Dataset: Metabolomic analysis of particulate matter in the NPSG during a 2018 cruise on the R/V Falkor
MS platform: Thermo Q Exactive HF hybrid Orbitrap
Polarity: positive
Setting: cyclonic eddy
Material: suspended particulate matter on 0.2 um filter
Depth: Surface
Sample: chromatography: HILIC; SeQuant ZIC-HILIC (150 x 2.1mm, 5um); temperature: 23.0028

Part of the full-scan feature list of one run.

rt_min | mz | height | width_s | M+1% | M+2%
11.46 | 249.185 | 4.8e4 | 22 | - | -
11.46 | 390.212 | 4.7e4 | 45 | - | -
11.47 | 336.202 | 2.4e5 | 205 | - | -
11.47 | 115.123 | 1.4e5 | 185 | - | -
11.47 | 215.128 | 1.3e5 | 474 | - | -
11.47 | 217.107 | 9.7e4 | 207 | - | -
11.47 | 173.993 | 8.8e4 | 149 | - | -
11.47 | 190.957 | 7.2e4 | 194 | - | -
11.47 | 209.154 | 6.2e4 | 91 | - | -
11.47 | 251.164 | 5.0e4 | 11 | - | -
11.47 | 253.180 | 4.8e4 | 65 | - | -
11.47 | 143.107 | 4.7e4 | 33 | - | -
11.47 | 374.218 | 4.7e4 | 47 | - | -
11.49 | 95.050 | 8.3e4 | 45 | - | -
11.49 | 147.984 | 5.6e4 | 163 | - | -
11.49 | 140.997 | 5.3e4 | 41 | - | -
11.50 | 211.133 | 2.2e5 | 461 | - | -
11.50 | 348.202 | 1.2e5 | 215 | - | -
11.50 | 85.077 | 6.6e4 | 16 | - | -
11.50 | 225.149 | 5.8e4 | 197 | - | -
11.50 | 153.128 | 5.3e4 | 139 | - | -
11.50 | 185.154 | 4.4e4 | 4 | - | -
11.52 | 151.087 | 7.9e4 | 216 | - | -
11.52 | 242.139 | 6.4e4 | 129 | - | -
11.52 | 332.170 | 4.9e4 | 72 | - | -
11.52 | 171.960 | 4.6e4 | 10 | - | -
11.52 | 344.207 | 4.5e4 | 6 | - | -
11.52 | 191.107 | 4.4e4 | 60 | - | -
11.52 | 96.045 | 4.2e4 | 20 | - | -
11.53 | 119.069 | 4.4e4 | 35 | - | -
11.55 | 181.122 | 1.9e5 | 521 | - | -
11.55 | 376.233 | 1.0e5 | 210 | - | -
11.55 | 236.113 | 8.1e4 | 17 | - | -
11.55 | 83.050 | 5.2e4 | 108 | - | -
11.55 | 199.133 | 5.1e4 | 39 | - | -
11.55 | 149.133 | 4.9e4 | 68 | - | -
11.55 | 418.244 | 4.5e4 | 16 | - | -
11.55 | 222.149 | 4.3e4 | 12 | - | -
11.56 | 227.082 | 1.1e5 | 19 | - | -
11.56 | 163.112 | 5.9e4 | 102 | - | -
11.56 | 183.138 | 5.8e4 | 204 | - | -
11.56 | 186.055 | 5.5e4 | 13 | - | -
11.56 | 144.052 | 5.1e4 | 85 | - | -
11.56 | 136.022 | 4.7e4 | 40 | - | -
11.58 | 137.096 | 2.9e5 | 512 | - | -
11.58 | 215.164 | 1.1e5 | 401 | - | -
11.58 | 216.086 | 6.1e4 | 129 | - | -
11.58 | 154.123 | 4.8e4 | 37 | - | -
11.58 | 140.067 | 4.6e4 | 20 | - | -
11.58 | 165.114 | 4.4e4 | 55 | - | -
11.59 | 157.086 | 1.4e5 | 401 | - | -
11.59 | 187.144 | 8.4e4 | 19 | - | -
11.59 | 127.087 | 5.3e4 | 46 | - | -
11.59 | 172.133 | 5.0e4 | 25 | - | -
11.61 | 262.165 | 1.8e5 | 205 | - | -
11.61 | 201.112 | 1.2e5 | 300 | - | -
11.61 | 271.154 | 9.0e4 | 247 | - | -
11.61 | 232.155 | 8.4e4 | 380 | - | -
11.61 | 332.207 | 8.3e4 | 206 | - | -
11.61 | 294.191 | 7.5e4 | 195 | - | -
11.61 | 352.197 | 6.7e4 | 97 | - | -
11.61 | 101.028 | 6.1e4 | 15 | - | -
11.61 | 382.244 | 6.1e4 | 198 | - | -
11.61 | 223.057 | 6.0e4 | 12 | - | -
11.61 | 220.118 | 5.3e4 | 83 | - | -
11.61 | 172.097 | 5.3e4 | 126 | - | -
11.61 | 241.155 | 5.3e4 | 110 | - | -
11.61 | 175.112 | 5.1e4 | 61 | - | -
11.61 | 214.144 | 4.7e4 | 55 | - | -
11.61 | 272.149 | 4.6e4 | 17 | - | -
11.61 | 308.207 | 4.5e4 | 27 | - | -
11.61 | 273.170 | 4.3e4 | 6 | - | -
11.62 | 289.165 | 5.3e4 | 15 | - | -
11.62 | 113.097 | 4.8e4 | 65 | - | -
11.62 | 397.972 | 4.7e4 | 13 | - | -
11.62 | 225.123 | 4.2e4 | 9 | - | -
11.64 | 163.076 | 5.7e4 | 210 | - | -
11.64 | 297.170 | 5.4e4 | 127 | - | -
11.64 | 196.133 | 5.2e4 | 27 | - | -
11.64 | 209.154 | 5.2e4 | 17 | - | -
11.64 | 390.249 | 5.0e4 | 93 | - | -
11.64 | 90.526 | 4.5e4 | 48 | - | -
11.64 | 232.191 | 4.3e4 | 13 | - | -
11.66 | 241.004 | 4.8e4 | 44 | - | -
11.67 | 337.205 | 4.4e4 | 21 | - | -
11.69 | 183.036 | 5.6e4 | 43 | - | -
11.70 | 93.070 | 1.2e5 | 510 | - | -
11.72 | 167.107 | 1.7e5 | 500 | - | -
11.72 | 194.118 | 1.5e5 | 627 | - | -
11.72 | 315.180 | 5.3e4 | 95 | - | -
11.72 | 408.259 | 5.0e4 | 43 | - | -
11.72 | 313.165 | 4.3e4 | 24 | - | -
11.72 | 315.999 | 4.2e4 | 8 | - | -
11.73 | 109.102 | 3.3e5 | 589 | - | -
11.73 | 278.160 | 2.0e5 | 208 | - | -
11.73 | 173.031 | 7.8e4 | 13 | - | -
11.73 | 101.985 | 7.2e4 | 197 | - | -
11.73 | 177.128 | 7.0e4 | 354 | - | -
11.73 | 207.102 | 4.7e4 | 14 | - | -
11.75 | 290.196 | 7.8e4 | 192 | - | -
11.75 | 85.065 | 5.8e4 | 130 | - | -
11.75 | 140.082 | 5.0e4 | 37 | - | -
11.75 | 335.189 | 4.8e4 | 27 | - | -
11.75 | 161.133 | 4.5e4 | 6 | - | -
11.76 | 155.107 | 2.0e5 | 521 | - | -
11.76 | 101.060 | 2.0e5 | 507 | - | -
11.76 | 304.176 | 1.4e5 | 207 | - | -
11.76 | 157.029 | 9.6e4 | 144 | - | -
11.76 | 151.148 | 6.5e4 | 204 | - | -
11.76 | 138.055 | 4.4e4 | 18 | - | -
11.78 | 226.180 | 6.1e4 | 202 | - | -
11.78 | 285.030 | 5.4e4 | 76 | - | -
11.78 | 264.181 | 4.4e4 | 21 | - | -
11.79 | 313.143 | 5.2e4 | 21 | - | -
11.79 | 127.112 | 4.8e4 | 114 | - | -
11.79 | 336.326 | 4.8e4 | 6 | - | -
11.79 | 390.212 | 4.4e4 | 16 | - | -
11.81 | 338.218 | 5.7e4 | 113 | - | -
11.81 | 216.123 | 4.7e4 | 11 | - | -
11.81 | 139.087 | 4.6e4 | 10 | - | -
11.81 | 160.097 | 4.5e4 | 81 | - | -
11.81 | 83.086 | 4.2e4 | 38 | - | -
11.82 | 112.084 | 6.3e4 | 203 | - | -
11.82 | 106.038 | 4.6e4 | 19 | - | -
11.82 | 113.071 | 4.6e4 | 41 | - | -
11.82 | 196.097 | 4.6e4 | 101 | - | -
11.84 | 105.070 | 1.0e5 | 424 | - | -
11.84 | 176.026 | 5.9e4 | 145 | - | -
11.84 | 410.239 | 4.9e4 | 24 | - | -
11.84 | 304.212 | 4.5e4 | 29 | - | -
11.85 | 292.176 | 1.5e5 | 205 | - | -
11.85 | 229.144 | 1.1e5 | 401 | - | -
11.85 | 167.154 | 7.4e4 | 201 | - | -
11.85 | 231.123 | 5.9e4 | 127 | - | -
11.85 | 271.191 | 4.3e4 | 13 | - | -
11.85 | 138.100 | 4.2e4 | 5 | - | -
11.87 | 143.067 | 6.7e4 | 90 | - | -
11.88 | 331.175 | 4.3e4 | 10 | - | -
11.90 | 123.117 | 1.8e5 | 498 | - | -
11.90 | 327.180 | 4.4e4 | 12 | - | -
11.90 | 130.967 | 4.3e4 | 17 | - | -
11.90 | 294.155 | 4.3e4 | 28 | - | -
11.91 | 234.134 | 1.7e5 | 378 | - | -
11.91 | 522.203 | 9.9e4 | 20 | - | -
11.91 | 308.991 | 5.6e4 | 125 | - | -
11.91 | 232.118 | 4.9e4 | 67 | - | -
11.91 | 91.543 | 4.8e4 | 8 | - | -
11.91 | 414.981 | 4.5e4 | 34 | - | -
11.91 | 256.264 | 4.5e4 | 14 | - | -
11.93 | 115.076 | 3.3e5 | 522 | - | -
11.93 | 98.069 | 6.5e4 | 200 | - | -
11.93 | 165.128 | 5.4e4 | 113 | - | -
11.93 | 130.933 | 4.6e4 | 25 | - | -
11.94 | 165.064 | 1.2e5 | 35 | - | -
11.94 | 266.160 | 5.6e4 | 150 | - | -
11.94 | 85.077 | 4.9e4 | 31 | - | -
11.94 | 279.159 | 4.4e4 | 21 | - | -
11.96 | 167.143 | 5.2e4 | 36 | - | -
11.96 | 196.133 | 4.5e4 | 47 | - | -
11.96 | 136.076 | 4.4e4 | 32 | - | -
11.99 | 285.133 | 4.5e4 | 27 | - | -
11.99 | 154.123 | 4.3e4 | 24 | - | -
11.99 | 272.186 | 4.3e4 | 7 | - | -
11.99 | 227.212 | 4.2e4 | 27 | - | -
12.00 | 360.238 | 4.4e4 | 69 | - | -
12.02 | 310.311 | 4.6e4 | 38 | - | -
12.05 | 498.950 | 4.3e4 | 5 | - | -
12.06 | 149.096 | 8.3e4 | 341 | - | -
12.09 | 346.223 | 7.5e4 | 196 | - | -
12.14 | 186.160 | 4.7e4 | 14 | - | -
12.15 | 233.981 | 6.7e4 | 129 | - | -
12.15 | 183.036 | 4.6e4 | 22 | - | -
12.17 | 216.006 | 5.6e4 | 128 | - | -
12.17 | 357.191 | 4.4e4 | 11 | - | -
12.18 | 127.076 | 2.0e5 | 514 | - | -
12.18 | 149.060 | 5.5e4 | 126 | - | -
12.18 | 316.176 | 5.5e4 | 116 | - | -
12.18 | 132.966 | 5.4e4 | 91 | - | -
12.18 | 418.244 | 5.1e4 | 30 | - | -
12.18 | 184.105 | 4.7e4 | 35 | - | -
12.18 | 224.128 | 4.7e4 | 26 | - | -
12.20 | 280.176 | 5.6e4 | 138 | - | -
12.20 | 202.108 | 4.7e4 | 7 | - | -
12.21 | 143.070 | 6.6e4 | 189 | - | -
12.21 | 266.223 | 5.9e4 | 186 | - | -
12.21 | 115.557 | 5.2e4 | 84 | - | -
12.21 | 318.112 | 4.6e4 | 21 | - | -
12.21 | 244.191 | 4.3e4 | 8 | - | -
12.21 | 130.967 | 4.3e4 | 25 | - | -
12.23 | 235.913 | 8.4e4 | 107 | - | -
12.23 | 169.122 | 8.4e4 | 280 | - | -
12.23 | 140.997 | 6.1e4 | 67 | - | -
12.23 | 228.131 | 4.7e4 | 35 | - | -
12.24 | 288.181 | 1.1e5 | 326 | - | -
12.29 | 129.091 | 8.0e4 | 410 | - | -
12.29 | 95.050 | 7.9e4 | 35 | - | -
12.29 | 177.091 | 5.4e4 | 193 | - | -
12.29 | 279.159 | 4.6e4 | 15 | - | -
12.31 | 143.030 | 1.2e5 | 136 | - | -
12.31 | 313.165 | 4.8e4 | 43 | - | -
12.32 | 128.954 | 2.9e5 | 5 | - | -
12.32 | 120.973 | 2.5e5 | 4 | - | -
12.32 | 62.983 | 1.9e5 | 5 | - | -
12.32 | 80.980 | 5.5e4 | 19 | - | -
12.32 | 241.004 | 4.6e4 | 31 | - | -
12.34 | 253.965 | 7.1e4 | 82 | - | -
12.34 | 236.953 | 5.4e4 | 72 | - | -
12.34 | 259.118 | 4.6e4 | 17 | - | -
12.35 | 269.035 | 1.4e5 | 189 | - | -
12.35 | 182.024 | 1.0e5 | 118 | - | -
12.35 | 311.186 | 5.3e4 | 104 | - | -
12.35 | 335.190 | 4.2e4 | 17 | - | -
12.37 | 302.160 | 7.4e4 | 204 | - | -
12.37 | 171.960 | 4.9e4 | 64 | - | -
12.37 | 253.180 | 4.7e4 | 34 | - | -
12.37 | 374.218 | 4.4e4 | 38 | - | -
12.37 | 222.149 | 4.4e4 | 28 | - | -
12.38 | 119.086 | 1.2e5 | 418 | - | -
12.41 | 408.259 | 5.5e4 | 33 | - | -
12.41 | 328.978 | 4.6e4 | 63 | - | -
12.43 | 101.026 | 2.8e5 | 201 | - | -
12.44 | 165.064 | 1.1e5 | 34 | - | -
12.44 | 173.117 | 4.6e4 | 114 | - | -
12.46 | 324.202 | 1.1e5 | 198 | 37 | -
12.47 | 114.956 | 8.2e4 | 145 | - | -
12.50 | 95.050 | 9.5e4 | 28 | - | -
12.52 | 152.036 | 5.7e4 | 139 | - | -
12.55 | 119.069 | 4.7e4 | 41 | - | -
12.56 | 63.064 | 1.5e5 | 96 | - | -
12.56 | 135.117 | 8.0e4 | 151 | - | -
12.56 | 136.076 | 6.1e4 | 25 | - | -
12.56 | 128.071 | 5.7e4 | 128 | - | -
12.56 | 308.207 | 5.1e4 | 44 | - | -
12.58 | 62.983 | 1.8e5 | 5 | - | -
12.58 | 276.144 | 1.2e5 | 218 | - | -
12.58 | 165.114 | 4.6e4 | 62 | - | -
12.58 | 207.138 | 4.6e4 | 25 | - | -
12.58 | 318.112 | 4.5e4 | 24 | - | -
12.59 | 192.062 | 8.4e4 | 140 | - | -
12.59 | 251.128 | 5.2e4 | 85 | - | -
12.59 | 185.154 | 4.8e4 | 54 | - | -
12.59 | 227.212 | 4.5e4 | 10 | - | -
12.59 | 142.123 | 4.5e4 | 9 | - | -
12.59 | 214.144 | 4.4e4 | 45 | - | -
12.59 | 418.244 | 4.3e4 | 15 | - | -
12.61 | 167.013 | 5.7e4 | 61 | - | -
12.67 | 157.980 | 9.3e4 | 196 | - | -
12.68 | 403.135 | 5.8e4 | 11 | - | -
12.68 | 179.054 | 4.7e4 | 25 | - | -
12.70 | 182.078 | 7.1e4 | 198 | - | -
12.70 | 90.526 | 4.5e4 | 22 | - | -
12.70 | 336.326 | 4.4e4 | 27 | - | -
12.71 | 101.071 | 3.8e5 | 5 | - | -
12.71 | 85.077 | 2.7e5 | 4 | - | -
12.71 | 140.082 | 2.3e5 | 5 | - | -
12.71 | 113.071 | 2.2e5 | 5 | - | -
12.71 | 117.103 | 1.5e5 | 3 | - | -
12.71 | 152.082 | 7.1e4 | 7 | - | -
12.71 | 112.051 | 6.9e4 | 122 | - | -
12.71 | 267.977 | 6.6e4 | 168 | - | -
12.71 | 160.097 | 5.5e4 | 31 | - | -
12.71 | 187.144 | 5.0e4 | 6 | - | -
12.71 | 209.154 | 4.8e4 | 62 | - | -
12.73 | 120.033 | 4.3e4 | 25 | - | -
12.74 | 99.081 | 1.2e5 | 212 | - | -
12.74 | 332.171 | 4.3e4 | 28 | - | -
12.76 | 153.033 | 7.7e4 | 202 | - | -
12.76 | 366.212 | 5.4e4 | 100 | - | -
12.76 | 115.557 | 4.5e4 | 15 | - | -
12.77 | 220.118 | 5.5e4 | 35 | - | -
12.79 | 152.047 | 5.3e4 | 38 | - | -
12.79 | 261.134 | 5.3e4 | 103 | - | -
12.81 | 83.038 | 5.3e4 | 25 | - | -
12.81 | 266.223 | 5.0e4 | 22 | - | -
12.81 | 327.180 | 4.6e4 | 5 | - | -
12.82 | 233.915 | 9.8e4 | 198 | - | -
12.82 | 183.036 | 5.1e4 | 24 | - | -
12.82 | 153.128 | 4.5e4 | 16 | - | -
12.84 | 75.056 | 4.0e5 | 5 | - | -
12.84 | 85.077 | 3.8e5 | 6 | - | -
12.84 | 88.076 | 3.1e5 | 206 | - | -
12.84 | 117.103 | 1.8e5 | 9 | - | -
12.84 | 84.056 | 1.1e5 | 15 | - | -
12.85 | 90.092 | 7.3e4 | 31 | - | -
12.85 | 104.082 | 6.8e4 | 65 | - | -
12.85 | 272.150 | 5.1e4 | 14 | - | -
12.85 | 130.967 | 4.6e4 | 19 | - | -
12.85 | 130.933 | 4.3e4 | 14 | - | -
12.87 | 141.006 | 3.2e5 | 6 | - | -
12.87 | 112.087 | 3.1e5 | 5 | - | -
12.87 | 114.103 | 2.9e5 | 5 | - | -
12.87 | 138.055 | 2.8e5 | 6 | - | -
12.87 | 122.970 | 2.5e5 | 5 | - | -
12.87 | 96.958 | 2.4e5 | 7 | - | -
12.87 | 219.990 | 2.3e5 | 5 | - | -
12.87 | 145.097 | 2.1e5 | 8 | - | -
12.87 | 143.082 | 1.6e5 | 5 | - | -
12.87 | 131.118 | 1.5e5 | 202 | - | -
12.87 | 223.987 | 1.5e5 | 20 | - | -
12.87 | 195.975 | 1.3e5 | 34 | - | -
12.87 | 129.066 | 1.2e5 | 6 | - | -
12.87 | 80.980 | 9.1e4 | 6 | - | -
12.87 | 236.953 | 8.9e4 | 26 | - | -
12.87 | 84.045 | 5.6e4 | 22 | - | -
12.87 | 154.948 | 5.4e4 | 22 | - | -
12.90 | 140.082 | 3.9e5 | 6 | - | -
12.90 | 98.072 | 3.8e5 | 6 | - | -
12.90 | 272.970 | 3.5e5 | 5 | - | -
12.90 | 127.087 | 3.4e5 | 7 | - | -
12.90 | 113.071 | 3.4e5 | 8 | - | -
12.90 | 125.071 | 3.2e5 | 6 | - | -
12.90 | 122.072 | 2.7e5 | 7 | - | -
12.90 | 131.082 | 2.5e5 | 6 | - | -
12.90 | 95.061 | 2.4e5 | 6 | - | -
12.90 | 126.066 | 2.2e5 | 8 | - | -
12.90 | 166.098 | 1.3e5 | 8 | - | -
12.90 | 125.108 | 1.2e5 | 87 | - | -
12.90 | 138.066 | 1.2e5 | 8 | - | -
12.90 | 123.092 | 1.2e5 | 12 | - | -
12.90 | 152.082 | 1.1e5 | 7 | - | -
12.90 | 139.087 | 1.0e5 | 7 | - | -
12.90 | 165.114 | 9.8e4 | 8 | - | -
12.94 | 165.064 | 1.1e5 | 16 | - | -
12.94 | 284.988 | 5.8e4 | 5 | - | -
12.94 | 286.165 | 4.4e4 | 4 | - | -
12.96 | 203.151 | 1.2e5 | 22 | - | -
12.96 | 152.036 | 4.7e4 | 6 | - | -
12.97 | 282.970 | 1.1e5 | 5 | - | -
13.00 | 113.060 | 2.3e5 | 531 | - | -
13.00 | 286.001 | 1.2e5 | 9 | - | -
13.00 | 350.964 | 1.1e5 | 5 | - | -
13.00 | 169.050 | 1.1e5 | 154 | - | -
13.00 | 257.139 | 1.0e5 | 243 | - | -
13.00 | 349.968 | 8.2e4 | 6 | - | -
13.00 | 304.978 | 8.0e4 | 10 | - | -
13.00 | 141.001 | 4.6e4 | 8 | - | -
13.00 | 187.144 | 4.6e4 | 8 | - | -
13.02 | 227.128 | 4.0e5 | 194 | - | -
13.02 | 183.102 | 3.7e5 | 481 | - | -
13.02 | 139.075 | 3.6e5 | 522 | - | -
13.02 | 121.102 | 3.0e5 | 457 | - | -
13.02 | 99.045 | 2.8e5 | 510 | - | -
13.02 | 153.091 | 2.7e5 | 501 | - | -
13.02 | 171.102 | 2.5e5 | 526 | - | -
13.02 | 276.196 | 2.0e5 | 528 | - | -
13.02 | 197.117 | 1.7e5 | 394 | - | -
13.02 | 209.117 | 1.1e5 | 341 | - | -
13.02 | 253.144 | 9.8e4 | 403 | - | -
13.02 | 244.975 | 8.6e4 | 8 | - | -
13.02 | 148.061 | 7.5e4 | 17 | - | -
13.02 | 364.962 | 7.2e4 | 4 | - | -
13.02 | 229.107 | 6.8e4 | 11 | - | -
13.02 | 165.128 | 6.2e4 | 16 | - | -
13.02 | 274.274 | 6.2e4 | 225 | - | -
13.02 | 147.117 | 6.0e4 | 192 | - | -
13.02 | 341.196 | 6.0e4 | 203 | - | -
13.02 | 206.991 | 5.9e4 | 7 | - | -
13.03 | 226.977 | 2.1e5 | 6 | - | -
13.03 | 240.957 | 1.1e5 | 6 | - | -
13.03 | 239.128 | 1.1e5 | 301 | - | -
13.03 | 167.070 | 8.9e4 | 19 | - | -
13.03 | 158.154 | 8.5e4 | 88 | - | -
13.03 | 369.051 | 7.8e4 | 13 | - | -
13.03 | 243.978 | 7.2e4 | 7 | - | -
13.05 | 292.014 | 3.4e5 | 57 | - | -
13.05 | 112.076 | 2.3e5 | 336 | - | -
13.05 | 260.150 | 1.2e5 | 97 | - | -
13.05 | 283.283 | 9.3e4 | 68 | - | -
13.05 | 130.159 | 8.6e4 | 28 | - | -
13.05 | 423.899 | 7.3e4 | 6 | - | -
13.05 | 223.097 | 5.5e4 | 124 | - | -
13.05 | 310.310 | 5.4e4 | 26 | - | -
13.05 | 191.107 | 5.0e4 | 11 | - | -
13.05 | 167.143 | 4.9e4 | 44 | - | -
13.05 | 154.123 | 4.4e4 | 45 | - | -
13.06 | 181.086 | 1.3e5 | 336 | - | -
13.06 | 198.040 | 1.0e5 | 56 | - | -
13.06 | 267.159 | 8.8e4 | 261 | - | -
13.06 | 299.149 | 5.9e4 | 146 | - | -
13.06 | 137.060 | 5.7e4 | 12 | - | -
13.06 | 227.318 | 4.8e4 | 6 | - | -
13.08 | 166.086 | 7.6e4 | 294 | - | -
13.08 | 211.097 | 7.5e4 | 118 | - | -
13.08 | 297.170 | 5.3e4 | 6 | - | -
13.09 | 69.045 | 1.2e5 | 503 | - | -
13.09 | 95.048 | 8.3e4 | 29 | - | -
13.09 | 404.987 | 8.1e4 | 50 | - | -
13.11 | 178.123 | 5.3e4 | 45 | - | -
13.12 | 184.073 | 1.1e5 | 43 | - | -
13.12 | 316.175 | 6.3e4 | 4 | - | -
13.15 | 98.061 | 8.6e4 | 38 | - | -
13.17 | 129.102 | 3.8e5 | 4 | - | -
13.17 | 140.082 | 3.5e5 | 4 | - | -
13.17 | 99.056 | 3.4e5 | 5 | - | -
13.17 | 85.077 | 3.4e5 | 5 | - | -
13.17 | 127.087 | 3.2e5 | 4 | - | -
13.17 | 355.888 | 3.2e5 | 4 | - | -
13.17 | 815.861 | 2.8e5 | 5 | - | -
13.17 | 299.931 | 2.6e5 | 5 | - | -
13.17 | 109.076 | 2.6e5 | 6 | - | -
